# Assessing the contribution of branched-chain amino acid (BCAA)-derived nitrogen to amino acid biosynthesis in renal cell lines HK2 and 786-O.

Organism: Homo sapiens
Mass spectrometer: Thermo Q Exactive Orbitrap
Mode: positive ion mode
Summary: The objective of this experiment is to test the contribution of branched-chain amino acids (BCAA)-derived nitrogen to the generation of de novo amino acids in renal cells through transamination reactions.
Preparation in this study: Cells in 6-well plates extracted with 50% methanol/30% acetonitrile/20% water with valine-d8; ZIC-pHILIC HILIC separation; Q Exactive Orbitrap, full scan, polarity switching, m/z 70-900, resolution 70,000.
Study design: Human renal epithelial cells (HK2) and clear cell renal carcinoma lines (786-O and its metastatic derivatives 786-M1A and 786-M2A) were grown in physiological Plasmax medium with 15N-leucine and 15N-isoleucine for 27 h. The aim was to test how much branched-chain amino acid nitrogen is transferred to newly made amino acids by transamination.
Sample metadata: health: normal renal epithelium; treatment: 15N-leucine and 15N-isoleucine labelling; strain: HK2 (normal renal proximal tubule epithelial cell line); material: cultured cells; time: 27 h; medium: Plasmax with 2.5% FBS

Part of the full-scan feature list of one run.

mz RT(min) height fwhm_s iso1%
274.909 3.87 1.2e5 22 -
319.139 3.89 1.6e5 28 -
200.054 3.89 9.5e4 15 -
187.107 3.91 3.3e5 29 -
179.048 3.91 2.1e5 37 -
168.062 3.91 1.8e5 19 -
262.164 3.91 1.7e5 26 -
217.117 3.91 1.7e5 34 -
201.123 3.91 1.2e5 24 -
139.050 3.91 1.1e5 14 -
89.071 3.93 1.4e5 44 -
148.096 3.96 1.5e5 18 -
316.187 3.98 1.2e5 25 -
406.201 3.98 9.0e4 22 -
112.050 4.00 6.4e5 18 -
309.202 4.00 3.7e5 24 -
350.986 4.00 1.6e5 16 -
425.364 4.00 9.0e4 22 -
133.105 4.02 4.5e5 6 -
102.066 4.02 3.4e5 11 -
121.072 4.02 2.5e5 10 -
118.081 4.02 1.2e5 6 -
85.027 4.04 1.9e5 13 -
413.264 4.04 1.6e5 31 -
348.988 4.04 1.2e5 15 -
250.079 4.06 2.1e5 15 -
204.150 4.10 3.6e5 9 -
118.072 4.10 2.3e5 5 -
106.086 4.10 1.8e5 38 -
338.265 4.10 1.3e5 35 -
102.074 4.10 1.0e5 18 -
132.085 4.10 1.0e5 15 -
141.065 4.12 2.9e5 23 -
216.058 4.12 1.6e5 41 -
217.054 4.12 1.5e5 9 -
217.068 4.12 1.2e5 18 -
342.201 4.12 1.1e5 8 -
430.070 4.12 9.2e4 40 -
111.116 4.15 1.2e6 9 -
204.087 4.15 3.0e5 11 -
119.083 4.15 2.0e5 10 -
306.180 4.15 1.8e5 46 -
458.101 4.15 1.6e5 16 -
105.953 4.15 1.4e5 51 -
128.143 4.15 1.4e5 11 -
88.050 4.15 1.2e5 6 -
199.179 4.15 1.1e5 46 -
174.125 4.17 5.0e5 14 -
173.128 4.17 4.7e5 16 -
148.060 4.17 3.7e5 17 -
205.118 4.17 3.6e5 9 -
371.229 4.17 2.5e5 8 -
460.098 4.17 2.0e5 10 -
251.174 4.17 1.2e5 13 -
418.315 4.17 1.0e5 13 -
172.152 4.17 9.7e4 14 -
88.075 4.19 8.3e5 55 -
216.065 4.19 5.8e5 20 -
250.050 4.19 5.7e5 22 -
85.028 4.19 3.7e5 14 -
204.101 4.19 3.2e5 13 -
129.102 4.19 3.1e5 18 -
370.232 4.19 2.5e5 10 -
461.095 4.19 1.9e5 14 -
459.098 4.19 1.8e5 15 -
98.984 4.21 5.1e5 11 -
204.200 4.21 4.9e5 22 -
195.087 4.21 3.1e5 17 -
171.076 4.21 1.4e5 17 -
167.106 4.21 1.2e5 17 -
87.099 4.23 2.0e5 16 -
214.098 4.23 1.9e5 6 -
445.163 4.23 1.7e5 16 -
176.065 4.23 1.4e5 15 -
100.112 4.25 1.0e6 9 -
118.071 4.25 7.7e5 6 -
144.101 4.25 5.3e5 23 -
131.046 4.25 2.6e5 10 -
315.157 4.25 1.5e5 18 -
211.068 4.25 1.4e5 15 -
142.116 4.25 1.4e5 9 -
483.406 4.25 1.4e5 22 -
205.120 4.27 9.5e5 11 -
116.070 4.27 6.1e5 15 -
220.117 4.27 5.6e5 5 -
232.153 4.27 4.1e5 6 -
335.156 4.27 2.7e5 47 -
344.033 4.27 2.2e5 6 -
106.049 4.27 1.8e5 6 -
192.023 4.27 1.7e5 17 -
236.112 4.27 1.6e5 18 -
177.062 4.27 1.5e5 15 -
145.049 4.29 8.3e5 15 -
85.027 4.29 5.9e5 19 -
139.017 4.29 4.2e5 114 -
189.086 4.29 3.5e5 18 -
158.096 4.29 1.3e5 12 -
203.884 4.29 1.3e5 8 -
204.093 4.32 9.3e5 8 -
204.135 4.32 9.0e5 18 -
